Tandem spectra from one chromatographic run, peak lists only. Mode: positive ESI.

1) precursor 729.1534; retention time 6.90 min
strong (>30%): 685.4380 686.4418
medium (5-30%): 285.0197 467.0955 468.0983 469.0959 541.1210 542.1190 543.1157 687.4451
weak (<5%): 184.8584 210.9906 284.7949 286.0186 346.7818 359.0397 544.1186 688.4496 729.1519

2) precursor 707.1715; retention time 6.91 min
strong (>30%): 707.1720
weak (<5%): 184.8568 223.0363 284.7946 284.9886 299.0441 300.0433 301.0439 355.0593 356.0580 357.0545 358.0550 359.0130 360.0142 361.0132 371.0883 431.0795 495.2629 551.3267 607.3907 608.3932 663.4484

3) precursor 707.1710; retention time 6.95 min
strong (>30%): 707.1719
weak (<5%): 184.8586 223.0379 224.0368 225.0321 284.7935 284.9904 286.9886 299.0453 301.0401 346.7743 355.0600 356.0602 357.0537 358.0518 359.0165 361.0172 431.0760 495.2571 551.3324 608.3980 663.4560

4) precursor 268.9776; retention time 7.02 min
strong (>30%): 104.9440
medium (5-30%): 144.9024 184.8559 186.9597
weak (<5%): 113.0131

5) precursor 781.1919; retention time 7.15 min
strong (>30%): 781.1910
weak (<5%): 72.9894 156.9121 184.8587 223.0392 228.9571 266.8700 284.9880 285.9954 297.0645 299.0396 346.7714 348.8843 355.0584 356.0581 357.0576 359.0157 360.0137 371.0869 429.0793 519.2584 559.5163

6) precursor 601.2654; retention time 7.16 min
strong (>30%): 519.2562 520.2607
medium (5-30%): 184.8557 521.2642
weak (<5%): 162.8708 175.0004 185.8571 186.9645 266.8724 284.7921 598.3095

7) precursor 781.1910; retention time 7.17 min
strong (>30%): 781.1918
weak (<5%): 167.0210 184.8577 186.9675 197.0450 223.0375 225.0193 284.9912 299.0416 346.7686 355.0513 356.0584 357.0536 358.0530 359.0125 360.0167 361.0120 371.0872 372.0863 373.0807 431.0720 519.2591

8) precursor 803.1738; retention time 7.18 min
strong (>30%): 359.0441 467.0954 468.0968 541.1183 542.1192 543.1171
medium (5-30%): 136.9620 285.0194 286.0241 360.0443 361.0390 469.0959 615.1427 801.5768 803.1718
weak (<5%): 186.9632 346.7781 362.0423 434.0684 446.7091 470.0946 544.1163

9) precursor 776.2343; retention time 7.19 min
strong (>30%): 223.0371 299.0443 355.0565 356.0573 359.0154 371.0903
medium (5-30%): 149.0065 184.8566 225.0195 281.0311 284.9901 297.0628 300.0411 341.0010 357.0584 358.0594 360.0130 361.0138 372.0909 429.0813 430.0843 445.1078

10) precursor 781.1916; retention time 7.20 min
strong (>30%): 781.1917
weak (<5%): 184.8562 223.0380 225.0263 268.9763 284.9872 285.9907 299.0436 300.0457 301.0439 302.0418 346.7678 355.0570 356.0556 357.0561 358.0568 359.0195 359.0468 360.0170 361.0126 373.0890 431.0803

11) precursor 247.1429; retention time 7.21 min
strong (>30%): 124.0442
medium (5-30%): 104.9435 125.0462 148.0477 184.8602
weak (<5%): 82.8901 83.0042 165.0786

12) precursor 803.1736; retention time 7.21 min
strong (>30%): 359.0447 467.0951 468.0969 541.1180 542.1188
medium (5-30%): 136.9604 285.0191 360.0461 361.0437 469.0944 470.0930 543.1172 544.1163 615.1390
weak (<5%): 184.8593 210.9876 286.0246 433.0666 545.1127 616.1410 801.5737 803.1761

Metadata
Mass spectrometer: impact HD
Study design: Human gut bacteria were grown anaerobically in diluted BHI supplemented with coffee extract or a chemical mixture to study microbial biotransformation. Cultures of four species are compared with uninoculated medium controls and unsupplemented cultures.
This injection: run type: blank
Title: Human Gut Bacteria Pilot Biotransformation
Accession: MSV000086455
